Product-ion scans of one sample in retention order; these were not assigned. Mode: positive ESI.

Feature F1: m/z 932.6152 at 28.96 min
{286.9553, 21},{469.3081, 17},{525.3327, 16},{672.5754, 13},{691.2670, 57},{747.3941, 21},{876.6250, 24},{903.6276, 15},{914.6219, 100},{915.5468, 24}

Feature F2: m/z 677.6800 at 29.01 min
{184.0931, 19},{185.0679, 4},{321.3841, 8},{338.3056, 46},{339.3854, 100},{340.3051, 51},{617.4235, 6},{621.3922, 12},{659.4905, 8},{660.4987, 7}

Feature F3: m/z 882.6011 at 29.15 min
{283.0244, 24},{544.3904, 46},{621.6876, 17},{622.5615, 77},{623.4756, 29},{697.5786, 17},{795.5728, 39},{858.3989, 17},{864.5034, 100},{865.3917, 39}

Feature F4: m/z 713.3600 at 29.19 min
{298.3201, 4},{577.7786, 6},{578.4608, 52},{579.4648, 100},{650.3686, 12},{657.5217, 13},{678.3306, 7},{683.3724, 5},{695.6747, 27},{696.3669, 85}

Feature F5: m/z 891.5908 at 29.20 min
{607.4751, 10},{631.6732, 72},{671.5239, 10},{705.8657, 15},{706.6226, 100},{831.7136, 11},{845.5558, 10},{862.6358, 12},{873.6222, 52},{874.6382, 16}

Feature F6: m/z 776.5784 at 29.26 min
{184.0170, 61},{577.5623, 23},{591.6014, 100},{758.6132, 80},{759.3391, 5}

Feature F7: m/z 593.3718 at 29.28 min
{298.2601, 25},{299.2667, 11},{459.1945, 14},{519.3520, 23},{536.4453, 10},{537.3479, 100},{547.5526, 33},{574.5635, 14},{575.5017, 61},{585.0562, 32}

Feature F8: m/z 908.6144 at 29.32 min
{283.0934, 27},{647.6368, 14},{648.5399, 100},{649.4357, 10},{650.5527, 18},{723.4748, 11},{873.6589, 18},{890.6046, 86},{891.6762, 39},{908.6188, 57}

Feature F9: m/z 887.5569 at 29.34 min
{282.9736, 70},{341.3545, 5},{605.5882, 34},{627.5557, 100},{628.2728, 6},{645.5848, 7},{869.5194, 6}

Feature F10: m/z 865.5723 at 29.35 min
{272.3299, 4},{505.3113, 7},{605.7000, 11},{654.6895, 21},{679.6352, 4},{680.5735, 100},{829.5595, 5},{847.5961, 43},{848.5881, 10},{853.9935, 4}

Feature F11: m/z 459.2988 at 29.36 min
{235.0520, 3},{258.0676, 2},{291.0771, 6},{291.1122, 25},{339.2869, 6},{346.1620, 9},{347.1735, 45},{402.2250, 18},{403.2315, 61},{459.2920, 100}

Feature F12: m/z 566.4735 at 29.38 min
{270.2516, 3},{295.1505, 3},{298.2929, 16},{356.2236, 4},{510.3556, 4},{548.4830, 100},{549.5081, 5}

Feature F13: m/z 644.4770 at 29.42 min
{132.0729, 100},{285.2308, 19},{303.3123, 13},{341.2643, 31},{359.2738, 60},{360.2439, 17},{585.3801, 13},{588.4664, 17},{626.5204, 39},{627.4886, 32}

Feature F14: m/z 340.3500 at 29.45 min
{241.2155, 3},{255.2316, 4},{269.2515, 4},{283.2691, 4},{304.3007, 54},{305.2992, 13},{321.3486, 3},{322.3244, 100},{323.3058, 27}

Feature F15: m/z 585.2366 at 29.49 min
{211.1337, 21},{298.2007, 3},{339.9492, 13},{529.3351, 19},{566.6768, 7},{568.1193, 100}

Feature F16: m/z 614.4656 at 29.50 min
{269.2402, 19},{275.1076, 18},{327.3134, 45},{328.3087, 28},{481.2069, 26},{558.4406, 30},{579.3910, 33},{595.8797, 30},{596.4894, 78},{597.4117, 100}

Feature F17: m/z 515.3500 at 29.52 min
{457.3961, 14},{458.3378, 100},{459.2574, 59}

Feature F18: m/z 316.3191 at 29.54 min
{88.1202, 7},{106.0426, 37},{256.1893, 6},{259.2186, 7},{260.1385, 13},{270.2286, 100},{284.2205, 15},{297.3122, 31},{298.2632, 87},{299.2191, 9}

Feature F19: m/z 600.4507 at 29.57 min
{204.2167, 4},{269.2289, 8},{271.1953, 7},{313.2356, 100},{314.2358, 47},{513.4294, 17},{544.3497, 14},{581.7324, 5},{582.4617, 23},{583.5161, 13}

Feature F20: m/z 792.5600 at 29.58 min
{183.9898, 3},{605.5840, 13},{606.6022, 19},{607.5527, 100},{608.2823, 5},{758.5591, 4},{774.5369, 12}

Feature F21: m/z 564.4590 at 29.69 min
{265.0797, 7},{270.2209, 100},{316.2771, 12},{332.2740, 5},{423.3640, 4},{508.3889, 28},{546.4249, 28}

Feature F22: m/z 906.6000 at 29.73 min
{283.0204, 12},{591.4526, 13},{646.5043, 32},{650.2566, 10},{846.5136, 10},{847.6563, 9},{871.7613, 18},{874.5966, 9},{888.6614, 100},{889.6812, 24}

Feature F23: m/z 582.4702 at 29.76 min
{298.2932, 67},{299.2918, 4},{316.3221, 55},{354.3187, 5},{372.3098, 100},{373.3204, 63},{456.3470, 6},{526.3388, 7},{564.5006, 63},{565.5052, 8}

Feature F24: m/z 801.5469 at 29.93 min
{184.0212, 11},{203.0883, 6},{219.1178, 100},{560.1365, 4},{580.4120, 5},{620.4507, 4},{728.4850, 8},{782.6154, 7},{783.6538, 15},{784.5233, 31}

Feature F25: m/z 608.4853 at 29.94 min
{298.2942, 100},{299.3124, 6},{337.1877, 6},{552.4012, 5},{590.5294, 26},{591.4996, 4}

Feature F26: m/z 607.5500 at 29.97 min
{265.2357, 9},{266.2494, 10},{267.2593, 6},{298.2957, 100},{298.9008, 5},{337.1884, 6},{547.4777, 4},{551.3401, 15},{589.5043, 4},{590.5402, 28}

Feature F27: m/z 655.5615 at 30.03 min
{203.1011, 12},{267.1820, 11},{341.2619, 39},{369.3065, 41},{371.2473, 42},{598.3655, 18},{599.3296, 100},{637.4046, 28},{638.2982, 40},{655.5701, 55}

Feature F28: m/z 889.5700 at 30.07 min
{282.9655, 23},{284.0133, 7},{505.2960, 29},{605.6094, 7},{607.5496, 13},{627.6155, 15},{628.5750, 19},{629.5814, 100},{871.6213, 49},{872.5833, 11}

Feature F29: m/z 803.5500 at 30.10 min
{184.0547, 25},{219.0932, 83},{220.0952, 64},{221.1843, 15},{339.2310, 13},{604.5486, 95},{618.5508, 47},{730.4501, 14},{785.6163, 100},{786.5162, 56}

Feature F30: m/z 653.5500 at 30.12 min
{341.2900, 3},{541.2597, 10},{597.3312, 100},{598.3344, 13},{653.5480, 3}

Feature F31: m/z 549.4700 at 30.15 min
{219.1732, 10},{220.1765, 7},{270.2777, 29},{271.2811, 23},{305.2103, 2},{306.2129, 2},{493.4045, 1},{549.4681, 100}

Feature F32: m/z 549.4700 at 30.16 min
{219.1334, 20},{220.1413, 12},{270.2638, 100},{271.2388, 71},{271.9084, 4},{305.1840, 9},{306.1811, 7},{492.5350, 5},{493.3300, 38},{531.4631, 8}

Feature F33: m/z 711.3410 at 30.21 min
{135.0798, 5},{155.0097, 5},{184.0726, 100},{185.0763, 15},{363.1702, 7},{485.2418, 5},{497.2420, 6},{525.2383, 11},{541.3024, 4},{581.2979, 5}

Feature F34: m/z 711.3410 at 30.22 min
{184.0027, 15},{419.2290, 4},{475.3395, 4},{597.3942, 10},{609.3772, 4},{637.3823, 11},{655.4284, 31},{694.2557, 100},{694.9883, 3}

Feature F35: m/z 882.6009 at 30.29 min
{283.0309, 24},{621.4095, 14},{622.5839, 98},{623.5994, 17},{627.6096, 13},{683.7325, 19},{795.6415, 34},{847.7023, 19},{864.5157, 100},{865.3698, 32}

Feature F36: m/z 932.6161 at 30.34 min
{286.9680, 36},{547.4572, 10},{747.5874, 13},{770.4990, 9},{876.4656, 18},{886.6539, 14},{897.6818, 23},{903.3660, 11},{904.6999, 18},{914.5625, 100}

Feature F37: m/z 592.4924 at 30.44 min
{265.2236, 3},{298.2852, 100},{299.3149, 4},{321.1882, 19},{574.4934, 40},{575.3569, 8}

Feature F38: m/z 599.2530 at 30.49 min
{203.1319, 3},{225.1946, 35},{269.1893, 6},{313.2563, 77},{339.9646, 22},{543.3353, 11},{580.7476, 8},{581.6040, 20},{582.2416, 100}

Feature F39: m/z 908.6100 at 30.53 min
{282.9851, 21},{607.5797, 5},{626.6026, 7},{628.5864, 8},{647.4687, 31},{648.6064, 100},{650.5764, 18},{879.5989, 6},{890.6182, 29},{891.6613, 5}

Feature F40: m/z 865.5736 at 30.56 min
{184.0483, 5},{653.6286, 5},{654.6781, 20},{679.6841, 10},{680.6418, 100},{695.5197, 6},{778.5767, 11},{806.7070, 5},{847.7201, 33},{848.7737, 6}

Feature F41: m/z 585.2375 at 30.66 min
{211.1573, 23},{297.2263, 5},{298.2576, 6},{339.9994, 14},{473.2598, 8},{528.5187, 6},{529.3276, 61},{566.6218, 7},{568.1292, 100}

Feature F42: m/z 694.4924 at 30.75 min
{183.9966, 16},{319.3351, 4},{337.2972, 12},{514.4989, 5},{582.3508, 4},{607.4129, 100},{637.5113, 4},{638.3948, 23},{676.4559, 20},{677.5412, 7}

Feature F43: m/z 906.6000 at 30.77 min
{283.1735, 10},{607.6164, 10},{645.5231, 12},{646.6508, 45},{651.6228, 10},{850.7206, 17},{870.7689, 10},{877.5586, 13},{888.6807, 100},{889.7536, 28}

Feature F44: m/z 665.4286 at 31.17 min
{443.2800, 6},{499.3110, 4},{553.2920, 4},{591.3886, 12},{609.3604, 52},{647.4269, 100},{648.1588, 4}

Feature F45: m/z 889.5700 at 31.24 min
{282.9796, 15},{283.9334, 7},{285.0190, 7},{505.2156, 36},{607.5818, 14},{627.6132, 10},{628.6621, 20},{629.5545, 100},{871.5953, 30},{872.5037, 9}

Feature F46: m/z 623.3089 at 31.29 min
{267.2098, 55},{321.9791, 25},{511.2584, 9},{567.3342, 85},{604.9340, 3},{606.2260, 100}

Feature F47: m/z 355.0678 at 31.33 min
{266.9768, 100},{269.0053, 5},{285.0128, 13},{299.1738, 19},{319.2917, 7},{336.2774, 4},{337.2722, 30},{338.3155, 4},{339.0811, 7}

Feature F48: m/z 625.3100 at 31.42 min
{267.1848, 37},{268.1831, 12},{269.1816, 13},{323.9430, 16},{339.2646, 48},{341.2702, 21},{568.3287, 33},{569.2952, 55},{607.6503, 24},{608.2728, 100}

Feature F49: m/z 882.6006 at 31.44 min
{282.9939, 29},{558.6336, 15},{621.5920, 17},{622.5891, 100},{623.5746, 12},{683.6616, 26},{795.5154, 44},{863.9806, 16},{864.7049, 79},{865.6462, 18}

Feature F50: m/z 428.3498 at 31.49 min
{242.9849, 16},{270.3173, 8},{288.2521, 60},{299.0336, 86},{311.2990, 13},{340.9824, 23},{354.1861, 27},{355.1490, 100},{410.4012, 28},{411.2967, 29}

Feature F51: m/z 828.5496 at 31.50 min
{184.0189, 65},{508.4130, 3},{627.5643, 5},{628.6269, 11},{629.5778, 100},{630.1948, 3},{643.6133, 27},{810.6318, 23}

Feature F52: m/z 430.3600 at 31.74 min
{299.2579, 12},{300.2326, 37},{301.1562, 34},{311.2826, 100},{320.9151, 16},{342.0062, 19},{356.3796, 46},{357.2191, 65},{412.4127, 24},{413.2722, 24}

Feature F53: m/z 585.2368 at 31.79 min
{211.1384, 4},{340.0557, 3},{473.2348, 11},{529.3148, 100},{568.0566, 22}

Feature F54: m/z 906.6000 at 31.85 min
{184.0463, 15},{283.2246, 18},{646.5776, 100},{751.6049, 17},{786.7444, 15},{850.4624, 21},{870.5978, 28},{876.6968, 16},{888.6547, 81},{889.7356, 49}

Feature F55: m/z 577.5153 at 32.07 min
{135.0704, 4},{237.1699, 5},{239.1784, 22},{247.2138, 9},{265.2149, 42},{321.2621, 13},{503.5068, 9},{521.3746, 8},{559.4573, 6},{577.5211, 100}

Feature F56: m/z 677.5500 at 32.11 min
{183.9986, 100},{185.0114, 29},{186.0203, 12},{621.4519, 5},{659.5333, 18},{660.5015, 4}

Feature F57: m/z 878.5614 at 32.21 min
{183.9970, 100},{536.5135, 10},{550.3575, 5},{568.3951, 6},{860.6611, 38}

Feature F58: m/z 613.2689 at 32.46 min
{239.1835, 45},{339.9915, 16},{596.1944, 100}

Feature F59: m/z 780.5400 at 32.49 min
{184.0117, 100},{184.9994, 23},{186.0353, 7},{529.3832, 4},{547.3904, 18},{548.3952, 10},{639.6296, 4},{762.4736, 5}

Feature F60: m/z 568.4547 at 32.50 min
{297.1271, 6},{298.2994, 100},{512.2897, 14},{550.4905, 5}

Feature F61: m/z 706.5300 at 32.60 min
{184.0016, 100},{184.9901, 24},{186.0017, 10},{339.9543, 14},{349.3116, 9},{552.1705, 4},{566.1044, 4},{580.1671, 4},{594.2377, 5},{650.3778, 7}

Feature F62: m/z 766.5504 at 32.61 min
{183.9823, 100},{377.3284, 5},{403.2944, 12},{406.2843, 5},{581.5284, 6},{625.5279, 56},{668.5861, 7},{706.6495, 7},{748.4897, 26},{749.5256, 14}

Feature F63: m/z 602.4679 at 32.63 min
{265.1942, 6},{313.3145, 8},{314.2299, 7},{341.2210, 7},{345.2971, 6},{546.3530, 17},{570.5073, 100},{584.5829, 14},{585.4146, 9},{593.4989, 8}

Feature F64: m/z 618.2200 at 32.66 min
{280.1262, 18},{333.2250, 11},{341.2519, 100},{342.1894, 19},{561.4620, 25},{562.3863, 65},{582.5771, 18},{599.4739, 59},{600.4089, 78},{601.2619, 49}

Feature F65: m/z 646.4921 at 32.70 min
{132.0640, 4},{337.3271, 4},{535.3748, 9},{590.3749, 5},{591.4066, 100},{600.5654, 4},{628.5737, 11},{629.4861, 8}

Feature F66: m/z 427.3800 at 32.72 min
{128.9897, 7},{185.0690, 43},{203.0670, 16},{269.1773, 63},{270.2357, 7},{287.2000, 12},{297.1893, 28},{315.2248, 100},{371.2343, 4},{409.3557, 4}

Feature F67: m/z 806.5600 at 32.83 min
{184.0069, 100},{185.0006, 18},{186.0042, 6},{605.5891, 7},{606.5888, 13},{607.5833, 57},{621.5940, 11},{788.6462, 13}

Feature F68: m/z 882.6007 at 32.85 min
{282.9554, 11},{621.6638, 15},{622.5049, 63},{623.6360, 16},{697.6389, 8},{795.5912, 23},{864.1907, 16},{864.8090, 47},{865.8731, 14},{882.6088, 100}

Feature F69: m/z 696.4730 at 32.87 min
{184.0726, 10},{250.2516, 17},{262.2518, 100},{272.2569, 4},{280.2621, 8},{516.4750, 10},{518.4904, 4},{584.3204, 5},{640.3805, 4}

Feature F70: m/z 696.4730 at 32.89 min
{262.2050, 5},{504.4957, 6},{516.4902, 100},{518.5105, 10},{534.4905, 39},{640.4044, 21},{678.5507, 3},{679.4781, 21}

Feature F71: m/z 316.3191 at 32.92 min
{106.0783, 6},{174.1853, 1},{204.2330, 1},{254.1677, 1},{259.2278, 1},{260.1992, 3},{270.2304, 11},{270.9709, 1},{298.2760, 17},{316.3164, 100}

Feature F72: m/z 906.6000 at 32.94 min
{283.0516, 13},{605.5101, 10},{624.5655, 22},{639.5406, 11},{645.5098, 10},{646.5575, 78},{836.4517, 11},{846.6974, 12},{888.6687, 100},{889.6466, 37}

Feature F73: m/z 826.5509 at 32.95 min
{102.0545, 6},{146.9811, 5},{184.0725, 100},{185.0764, 4},{203.1784, 4},{222.0127, 17},{341.3030, 25},{605.5460, 5},{627.5309, 19},{643.4664, 13}

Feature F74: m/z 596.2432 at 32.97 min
{104.1068, 5},{184.0719, 8},{227.1992, 100},{270.2780, 17},{298.3080, 13},{316.3203, 5},{337.1996, 7},{520.9149, 15},{540.4238, 10},{578.0048, 10}

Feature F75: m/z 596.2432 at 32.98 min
{227.1467, 32},{239.1807, 100},{298.3522, 7},{311.2588, 15},{339.9773, 43},{539.4564, 8},{540.3563, 30},{577.9780, 16},{578.7267, 31},{579.4941, 17}

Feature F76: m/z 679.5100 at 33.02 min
{184.0314, 53},{184.9999, 10},{473.2916, 3},{567.3132, 12},{623.4054, 100},{624.0601, 3},{661.4667, 6}

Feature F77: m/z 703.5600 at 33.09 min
{184.0451, 100},{185.0294, 28},{186.0190, 10},{685.6747, 17}

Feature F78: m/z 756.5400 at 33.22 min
{184.0170, 100},{185.0109, 29},{185.9967, 10},{255.1902, 6},{615.5497, 4},{738.5289, 6}

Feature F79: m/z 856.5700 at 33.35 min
{183.9957, 100},{185.0174, 17},{186.0194, 4},{657.5701, 11},{671.6160, 8},{769.5183, 6},{838.6232, 5}

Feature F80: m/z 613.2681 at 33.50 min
{239.1768, 45},{339.9944, 18},{595.6198, 8},{596.2571, 100}

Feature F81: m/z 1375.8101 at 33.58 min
{847.7767, 49},{880.7183, 100},{1010.8904, 58},{1288.4786, 26},{1358.0527, 37},{1366.7391, 52}

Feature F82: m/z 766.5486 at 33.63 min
{184.0191, 100},{184.9975, 6},{364.2618, 5},{375.2262, 5},{403.2758, 14},{625.5571, 62},{679.4792, 63},{706.4997, 7},{748.5897, 15},{749.4926, 17}

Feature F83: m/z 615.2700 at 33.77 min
{239.2081, 31},{240.2249, 9},{241.2424, 8},{327.2693, 10},{341.2213, 19},{558.5043, 8},{559.4330, 11},{597.6031, 37},{598.2687, 100},{607.0721, 10}

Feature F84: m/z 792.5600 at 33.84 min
{184.0034, 21},{605.5682, 14},{606.5807, 20},{607.5510, 100},{608.1742, 5},{651.5333, 4},{774.5865, 3}

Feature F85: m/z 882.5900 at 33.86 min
{184.0046, 100},{185.0061, 32},{186.0757, 8},{282.9593, 10},{556.6757, 8},{557.5463, 19},{558.5577, 26},{622.5621, 48},{795.4805, 14},{864.6129, 16}

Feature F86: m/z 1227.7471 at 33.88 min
{675.3593, 23},{844.7001, 40},{862.8070, 28},{985.7493, 26},{986.5122, 54},{1006.7610, 59},{1024.7889, 48},{1042.7273, 41},{1154.8057, 27},{1209.7976, 100}

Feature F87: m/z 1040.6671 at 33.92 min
{536.5628, 23},{698.7687, 3},{860.7321, 15},{878.7502, 7},{1022.7651, 100},{1023.5739, 6},{1027.0092, 3}

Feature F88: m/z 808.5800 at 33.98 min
{184.0366, 100},{184.9867, 8},{482.3907, 23},{537.4326, 6},{621.4981, 6},{649.4848, 12},{650.5535, 20},{666.5072, 5},{667.5568, 7},{790.6087, 88}

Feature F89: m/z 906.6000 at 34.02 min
{283.1847, 40},{577.9720, 27},{607.7497, 35},{624.4883, 32},{646.5536, 100},{832.5364, 35},{834.5028, 35},{871.9979, 34},{888.7722, 95},{889.8241, 78}

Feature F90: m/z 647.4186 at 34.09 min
{479.2327, 11},{535.2947, 74},{591.3572, 100},{647.4198, 63}

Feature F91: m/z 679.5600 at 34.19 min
{184.0569, 100},{185.0370, 25},{186.0230, 8},{567.3549, 12},{595.4368, 29},{605.4261, 7},{607.4477, 6},{623.4236, 84},{624.0540, 3},{661.5203, 79}

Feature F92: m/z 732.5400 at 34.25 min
{184.0185, 100},{185.0148, 25},{185.9970, 10}

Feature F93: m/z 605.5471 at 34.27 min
{135.0361, 3},{247.1593, 10},{249.1801, 4},{265.1758, 45},{267.1900, 17},{321.2191, 10},{341.2401, 4},{531.5139, 10},{549.3032, 11},{605.5522, 100}

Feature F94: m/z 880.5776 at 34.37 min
{184.0841, 55},{538.5474, 8},{556.5554, 100},{621.5295, 4},{681.6904, 4},{718.5272, 13},{793.5708, 7},{821.5913, 8},{862.6149, 10}

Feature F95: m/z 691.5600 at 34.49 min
{184.0386, 100},{185.0284, 34},{186.0403, 14},{673.5906, 22}

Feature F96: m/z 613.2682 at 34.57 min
{239.1794, 39},{327.2697, 6},{339.9872, 17},{557.3520, 11},{594.7314, 4},{596.1883, 100}

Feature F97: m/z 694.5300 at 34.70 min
{184.0023, 100},{184.9894, 33},{185.9953, 14},{336.1939, 6},{337.2871, 8},{570.5206, 4},{638.3978, 10},{676.5029, 5}

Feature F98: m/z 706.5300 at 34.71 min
{183.9897, 100},{184.9824, 24},{185.9968, 10},{688.5602, 4}

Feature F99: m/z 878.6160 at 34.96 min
{184.0575, 6},{536.5389, 29},{577.5551, 9},{579.6608, 11},{605.6251, 9},{695.5340, 20},{819.5158, 92},{820.5441, 7},{860.6373, 100},{861.8079, 9}

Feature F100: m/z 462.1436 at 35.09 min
{95.0848, 25},{111.8532, 14},{148.0868, 13},{149.0443, 25},{168.1853, 12},{181.1565, 13},{222.0269, 13},{327.8027, 12},{341.0156, 68},{359.0256, 100}

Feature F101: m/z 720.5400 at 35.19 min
{184.0244, 100},{185.0014, 28},{186.0241, 9},{359.2448, 5},{362.2277, 16},{702.5730, 9}

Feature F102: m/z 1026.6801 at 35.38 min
{520.5499, 9},{521.5972, 16},{522.6660, 16},{540.6238, 13},{684.5303, 5},{841.6969, 5},{846.8207, 6},{864.8281, 7},{1008.1868, 7},{1008.8233, 100}

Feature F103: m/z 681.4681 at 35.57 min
{501.4912, 8},{543.3894, 34},{545.3784, 20},{557.4955, 13},{561.4044, 60},{597.4439, 10},{607.4180, 5},{624.5704, 6},{625.4374, 41},{663.4996, 100}

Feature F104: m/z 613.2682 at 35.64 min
{239.1666, 41},{327.2625, 8},{339.9621, 16},{501.3735, 3},{557.3987, 34},{596.1387, 100}

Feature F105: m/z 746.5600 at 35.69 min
{184.0170, 100},{185.0133, 23},{186.0280, 9},{359.2608, 6},{386.2758, 7},{388.2437, 31},{605.5867, 8},{728.5620, 9}

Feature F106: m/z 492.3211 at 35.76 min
{270.2771, 4},{288.2665, 7},{435.3805, 10},{436.2745, 30},{437.2144, 5},{474.4084, 22},{475.3251, 100},{475.9334, 3},{483.4287, 4}

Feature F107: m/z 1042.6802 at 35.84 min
{538.6228, 23},{556.5333, 100},{718.6481, 25},{880.6199, 36},{1024.8177, 8},{1031.3481, 3}

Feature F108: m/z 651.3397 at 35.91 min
{193.0565, 4},{277.2557, 8},{295.2386, 64},{321.9778, 31},{341.2891, 6},{539.2758, 8},{594.5535, 4},{595.3682, 100},{596.1548, 5},{634.2417, 82}

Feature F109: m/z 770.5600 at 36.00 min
{184.0110, 100},{184.9927, 24},{185.9999, 10},{629.5882, 23},{646.4978, 7},{711.4651, 3},{752.5656, 7},{753.6088, 5}

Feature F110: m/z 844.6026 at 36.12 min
{184.0724, 47},{252.2672, 11},{264.2672, 100},{282.2776, 10},{502.4951, 3},{504.5116, 5},{520.5062, 6},{659.5938, 13}

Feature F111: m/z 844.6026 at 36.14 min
{264.2220, 24},{502.5070, 32},{503.5037, 3},{504.5939, 4},{520.5325, 30},{521.5296, 3},{659.6309, 100},{660.3549, 4},{682.5963, 17}

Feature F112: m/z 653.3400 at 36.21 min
{295.2260, 39},{296.2399, 17},{297.2381, 18},{321.9612, 11},{323.0144, 11},{323.9597, 17},{341.3091, 7},{597.4257, 20},{634.6868, 6},{636.2281, 100}

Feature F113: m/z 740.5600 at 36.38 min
{184.0112, 65},{557.5112, 3},{597.5451, 6},{598.5566, 10},{599.5036, 100},{600.2466, 4},{681.4597, 15},{723.4120, 6}

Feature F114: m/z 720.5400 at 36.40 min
{184.0245, 100},{185.0190, 26},{186.0073, 11},{336.2023, 51},{357.2224, 5},{362.3159, 9},{364.2385, 12},{385.2700, 24},{579.5389, 6},{702.5480, 22}

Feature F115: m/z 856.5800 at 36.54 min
{184.0217, 100},{657.6198, 16},{671.6252, 7},{769.5697, 7},{776.4756, 8},{796.5386, 11},{797.5381, 11},{838.7527, 9}

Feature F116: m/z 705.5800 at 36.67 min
{184.0012, 100},{184.9873, 34},{185.9939, 13},{687.5718, 21}

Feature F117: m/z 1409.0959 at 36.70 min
{703.6033, 61},{704.6034, 6},{705.6326, 9},{706.5817, 77},{717.5992, 3},{720.6752, 8},{887.6949, 4},{888.7732, 8},{889.6478, 100}

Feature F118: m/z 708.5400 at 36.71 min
{184.0225, 100},{185.0177, 33},{186.0705, 14},{350.2325, 8},{652.4498, 11}

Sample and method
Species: Homo sapiens
MS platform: LTQ Orbitrap Velos
Preparation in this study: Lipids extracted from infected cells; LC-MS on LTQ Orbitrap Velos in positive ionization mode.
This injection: strain: 2B4; method: lipidomics, positive ionization, LTQ Orbitrap Velos; dose: MOI 5; material: cells; time: 24 h post-infection; treatment: icSARS-CoV infection
Project: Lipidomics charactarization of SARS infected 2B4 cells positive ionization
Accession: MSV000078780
